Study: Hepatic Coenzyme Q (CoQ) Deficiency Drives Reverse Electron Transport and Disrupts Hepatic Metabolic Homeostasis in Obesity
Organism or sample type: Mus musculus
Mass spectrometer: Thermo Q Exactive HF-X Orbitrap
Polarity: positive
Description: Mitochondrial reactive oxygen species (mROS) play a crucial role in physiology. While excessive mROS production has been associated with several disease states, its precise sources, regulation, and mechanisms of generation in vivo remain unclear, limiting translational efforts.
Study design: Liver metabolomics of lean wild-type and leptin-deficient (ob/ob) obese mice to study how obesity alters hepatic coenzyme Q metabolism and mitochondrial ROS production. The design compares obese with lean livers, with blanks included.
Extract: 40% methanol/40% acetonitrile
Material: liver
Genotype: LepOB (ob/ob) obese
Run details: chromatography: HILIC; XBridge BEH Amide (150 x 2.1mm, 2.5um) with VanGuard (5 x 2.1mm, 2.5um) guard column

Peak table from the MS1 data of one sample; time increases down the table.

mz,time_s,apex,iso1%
131.034,497,5.1e4,-
280.093,497,5.0e4,-
149.058,497,5.0e4,-
204.018,497,4.7e4,-
386.125,497,4.4e4,-
156.077,497,3.6e4,-
268.996,497,3.5e4,-
85.029,497,3.1e4,-
263.038,497,2.9e4,-
207.999,497,2.8e4,-
226.001,497,2.8e4,-
245.045,497,2.7e4,-
302.206,497,2.4e4,-
395.196,497,2.4e4,-
501.200,497,2.2e4,-
185.033,497,2.2e4,-
330.099,497,2.2e4,-
174.014,497,2.1e4,-
129.066,497,2.0e4,-
297.203,497,2.0e4,-
381.298,497,1.9e4,-
253.176,497,1.8e4,-
157.061,497,1.8e4,-
446.136,497,1.8e4,-
125.016,497,1.8e4,-
142.087,497,1.7e4,-
194.103,497,1.7e4,-
297.023,497,1.6e4,-
430.162,498,7.5e4,-
381.080,498,7.2e4,-
375.099,498,4.7e4,-
241.050,498,3.4e4,-
298.188,498,3.0e4,-
90.064,498,2.9e4,-
254.976,498,2.0e4,-
287.093,498,1.9e4,-
196.155,498,1.8e4,-
290.135,500,8.6e4,-
364.129,500,7.0e4,-
241.153,500,6.0e4,-
688.116,500,4.4e4,-
347.102,500,2.7e4,-
285.180,500,2.4e4,-
167.049,500,2.2e4,-
130.098,500,1.7e4,-
234.197,500,1.6e4,-
223.097,500,1.5e4,-
102.969,501,2.3e4,-
147.992,501,1.7e4,-
334.187,502,4.1e4,-
240.967,503,7.9e4,-
334.997,503,4.5e4,-
325.113,503,3.0e4,-
328.980,503,2.9e4,-
180.150,503,1.8e4,-
170.093,505,1.9e5,9
214.003,505,1.2e5,-
254.979,505,1.0e5,-
360.151,505,9.6e4,-
276.961,505,7.9e4,-
234.951,505,6.0e4,-
129.053,505,5.0e4,-
232.997,505,4.9e4,-
235.985,505,4.8e4,-
306.939,505,4.8e4,-
356.979,505,4.3e4,-
378.961,505,3.5e4,-
350.962,505,3.2e4,-
257.100,505,3.1e4,-
372.944,505,2.8e4,-
166.087,505,2.8e4,-
300.922,505,2.6e4,-
99.532,505,2.2e4,-
255.029,505,2.1e4,-
112.979,506,7.0e4,-
159.016,506,4.7e4,-
340.915,506,3.9e4,-
338.968,506,3.4e4,-
316.954,506,2.9e4,-
162.006,506,2.2e4,-
99.979,506,2.1e4,-
195.073,506,2.0e4,-
382.925,506,1.8e4,-
255.157,506,1.5e4,-
222.080,507,1.7e5,-
199.039,507,7.8e4,-
296.957,507,3.0e4,-
175.986,507,2.4e4,-
416.868,507,1.9e4,-
406.887,507,1.9e4,-
198.989,508,1.1e5,-
168.946,508,8.6e4,-
96.958,508,6.8e4,-
156.102,508,6.7e4,-
326.935,508,3.3e4,-
144.063,508,2.3e4,-
374.858,508,2.3e4,-
226.988,508,2.2e4,-
308.886,508,2.0e4,-
392.907,508,2.0e4,-
420.971,508,1.5e4,-
138.968,510,1.5e5,9
202.922,510,1.3e5,-
218.034,510,1.3e5,-
244.932,510,9.9e4,-
268.893,510,7.3e4,-
320.918,510,2.9e4,-
340.882,510,1.9e4,-
250.892,510,1.9e4,-
220.971,511,1.3e5,-
286.943,511,5.7e4,-
274.910,511,5.5e4,-
302.974,511,5.4e4,-
386.890,511,2.5e4,-
156.979,511,2.4e4,-
261.110,511,2.3e4,-
334.865,511,2.1e4,-
168.150,511,1.9e4,-
250.949,511,1.8e4,-
115.095,512,1.6e5,-
185.022,512,4.9e4,-
350.897,512,2.8e4,-
193.132,512,2.1e4,-
182.026,512,1.6e4,-
279.942,512,1.5e4,-
194.118,513,1.8e5,-
222.005,513,9.9e4,-
144.066,513,6.1e4,-
145.015,513,5.0e4,-
176.023,513,3.8e4,-
405.902,513,2.2e4,-
116.035,515,1.2e5,-
88.040,515,9.8e4,-
233.966,515,3.8e4,-
232.013,515,3.4e4,-
231.084,515,3.1e4,-
315.969,515,2.4e4,-
146.948,515,2.3e4,-
74.024,515,2.0e4,-
118.123,515,1.9e4,-
178.009,516,1.9e5,-
249.986,516,1.7e5,-
158.997,516,1.4e5,-
199.991,516,1.2e5,-
251.981,516,7.5e4,-
213.018,516,6.7e4,-
239.983,516,5.8e4,-
230.991,516,5.7e4,-
187.001,516,5.1e4,-
253.995,516,4.6e4,-
271.968,516,4.1e4,-
144.951,516,4.0e4,-
344.985,516,3.8e4,-
139.988,516,3.2e4,-
305.955,516,2.8e4,-
299.938,516,2.7e4,-
235.000,516,2.4e4,-
184.046,516,2.2e4,-
339.931,516,2.2e4,-
263.985,516,2.1e4,-
140.999,516,2.0e4,-
188.997,516,1.8e4,-
162.009,518,8.4e4,-
179.035,518,7.2e4,-
275.977,518,4.4e4,-
232.987,518,2.4e4,-
139.972,518,2.0e4,-
273.963,518,1.8e4,-
144.919,518,1.8e4,-
162.969,518,1.6e4,-
350.181,519,7.4e4,-
255.981,519,2.8e4,-
120.983,519,2.7e4,-
189.998,519,1.5e4,-
318.900,520,2.1e4,-
402.921,520,1.8e4,-
296.918,520,1.6e4,-
172.944,522,2.6e4,-
214.954,522,2.0e4,-
376.145,525,1.2e5,-
381.101,525,8.4e4,-
179.055,525,5.7e4,-
403.082,525,3.8e4,-
341.108,525,3.4e4,-
197.066,525,3.4e4,-
170.129,525,2.9e4,-
256.965,525,2.5e4,-
181.974,525,2.0e4,-
280.926,525,1.9e4,-
195.018,525,1.7e4,-
302.869,525,1.6e4,-
178.123,526,1.5e5,-
142.035,526,5.4e4,-
200.997,526,4.7e4,-
220.071,526,2.8e4,-
344.880,526,2.3e4,-
368.946,526,2.3e4,-
362.929,526,2.3e4,-
196.145,526,2.0e4,-
171.960,526,1.8e4,-
297.991,528,3.4e4,-
245.113,528,3.0e4,-
278.908,528,2.9e4,-
183.025,528,1.6e4,-
141.998,529,3.9e4,-
145.015,529,3.6e4,-
213.970,529,2.8e4,-
213.124,529,2.5e4,-
810.134,530,1.9e5,21
582.061,530,9.2e4,-
116.986,530,6.1e4,-
266.160,530,3.9e4,-
130.933,530,2.6e4,-
309.129,530,2.2e4,-
177.007,532,1.1e5,-
140.997,532,5.4e4,-
229.118,532,3.5e4,-
176.983,532,2.2e4,-
196.181,532,1.8e4,-
439.142,533,8.9e4,-
331.111,533,4.5e4,-
205.082,533,4.1e4,-
345.127,533,3.5e4,-
166.052,533,2.2e4,-
395.196,533,2.1e4,-
302.145,533,1.9e4,-
414.016,535,7.9e4,-
349.068,535,6.8e4,-
468.095,535,4.8e4,-
468.021,535,4.8e4,-
427.044,535,4.8e4,-
426.010,535,4.7e4,-
187.058,535,4.4e4,-
446.039,535,4.3e4,-
490.002,535,3.7e4,-
146.165,535,2.8e4,-
361.049,536,2.1e4,-
140.032,536,2.0e4,-
389.048,536,2.0e4,-
130.106,536,1.6e4,-
519.071,538,1.1e5,-
323.102,538,3.2e4,-
367.066,538,2.4e4,-
238.967,539,9.8e4,-
251.994,539,8.2e4,-
314.953,539,6.5e4,-
110.072,539,6.1e4,-
156.113,539,4.6e4,-
330.137,539,4.1e4,-
292.971,539,4.0e4,-
307.079,539,3.9e4,-
322.910,539,1.8e4,-
426.048,540,1.3e5,-
142.939,540,8.7e4,-
164.921,540,8.0e4,-
218.975,540,6.7e4,-
404.175,540,6.6e4,-
458.118,540,4.4e4,-
336.934,540,4.3e4,-
89.072,540,3.6e4,-
129.066,540,2.7e4,-
204.913,540,2.6e4,-
190.048,540,2.4e4,-
198.974,540,2.3e4,-
95.061,540,1.5e4,-
104.071,542,1.8e5,-
145.014,542,4.7e4,-
157.061,542,2.0e4,-
225.087,542,1.5e4,-
87.092,542,1.5e4,-
501.199,543,5.5e4,-
172.097,543,4.5e4,-
572.236,543,3.6e4,-
334.137,543,3.2e4,-
255.182,543,3.0e4,-
174.113,543,2.9e4,-
360.129,543,2.7e4,-
126.103,543,2.4e4,-
199.009,543,2.2e4,-
528.199,543,2.1e4,-
197.989,543,2.0e4,-
241.156,543,1.9e4,-
146.081,543,1.9e4,-
403.151,543,1.9e4,-
95.086,543,1.8e4,-
474.188,543,1.8e4,-
111.056,543,1.7e4,-
488.009,543,1.6e4,-
138.092,543,1.5e4,-
288.105,543,1.5e4,-
136.062,545,1.9e5,-
708.081,545,1.6e5,-
337.143,545,1.2e5,26
524.058,545,1.2e5,-
428.037,545,1.1e5,-
391.284,545,8.5e4,-
371.316,545,8.2e4,-
258.110,545,7.2e4,-
223.045,545,6.9e4,-
84.045,545,6.8e4,-
568.185,545,6.8e4,23
310.113,545,6.2e4,-
243.134,545,5.7e4,-
128.071,545,5.7e4,-
702.063,545,5.6e4,-
120.012,545,5.2e4,-
296.116,545,4.3e4,-
210.080,545,4.3e4,-
155.070,545,4.3e4,-
564.051,545,3.8e4,-
226.108,545,3.6e4,-
190.108,545,3.4e4,-
182.081,545,3.3e4,-
266.106,545,3.0e4,-
346.132,545,2.7e4,-
86.061,545,2.6e4,-
116.071,545,2.6e4,-
255.101,545,2.5e4,-
154.086,545,2.1e4,-
223.097,545,2.1e4,-
278.106,545,2.0e4,-
132.102,545,2.0e4,-
643.274,545,1.9e4,-
360.147,545,1.9e4,-
427.095,545,1.8e4,-
228.196,545,1.8e4,-
109.102,545,1.8e4,-
275.095,545,1.7e4,-
170.081,545,1.7e4,-
127.076,545,1.6e4,-
148.096,545,1.6e4,-
97.065,545,1.6e4,-
163.112,545,1.6e4,-
226.180,545,1.6e4,-
244.191,545,1.5e4,-
374.129,546,1.8e5,-
138.055,546,1.6e5,-
379.085,546,1.6e5,-
266.160,546,1.5e5,-
345.084,546,1.3e5,-
625.116,546,8.1e4,-
354.140,546,7.7e4,-
148.061,546,6.9e4,-
408.180,546,3.7e4,-
328.057,546,3.7e4,-
168.064,546,3.5e4,-
276.196,546,3.2e4,-
90.056,546,2.8e4,-
364.142,546,2.7e4,-
422.036,546,2.5e4,-
180.102,546,2.3e4,-
292.103,546,2.3e4,-
230.096,546,2.2e4,-
159.077,546,1.8e4,-
207.113,546,1.8e4,-
102.056,546,1.7e4,-
310.132,546,1.6e4,-
195.172,546,1.6e4,-
98.061,546,1.6e4,-
186.076,548,1.1e5,-
652.053,548,8.1e4,-
144.066,548,4.9e4,-
405.010,548,4.4e4,-
194.103,548,3.4e4,-
389.240,548,3.0e4,-
96.045,548,2.2e4,-
284.134,548,2.0e4,-
133.076,548,1.8e4,-
335.074,549,9.4e4,-
184.074,550,4.7e4,-
274.990,550,3.6e4,-
240.171,550,2.4e4,-
376.145,550,2.3e4,-
292.127,550,1.9e4,-
204.913,550,1.6e4,-
390.989,552,9.9e4,-
195.006,552,5.4e4,-
342.070,552,5.1e4,-
226.116,552,4.5e4,-
404.017,552,3.6e4,-
466.975,552,3.5e4,-
227.067,552,3.3e4,-
474.174,552,2.7e4,-
204.135,552,2.0e4,-
72.082,552,1.9e4,-
310.176,553,2.5e4,-
114.068,555,1.9e4,-
202.922,556,6.2e4,-
144.928,556,4.2e4,-
268.894,556,3.3e4,-
274.910,556,2.9e4,-
310.904,556,2.6e4,-
371.037,558,3.2e4,-
286.943,558,2.3e4,-
349.055,559,1.1e5,-
137.046,559,1.0e5,-
106.066,559,1.6e4,-
225.110,559,1.5e4,-
611.027,560,1.6e5,15
263.038,560,1.1e5,-
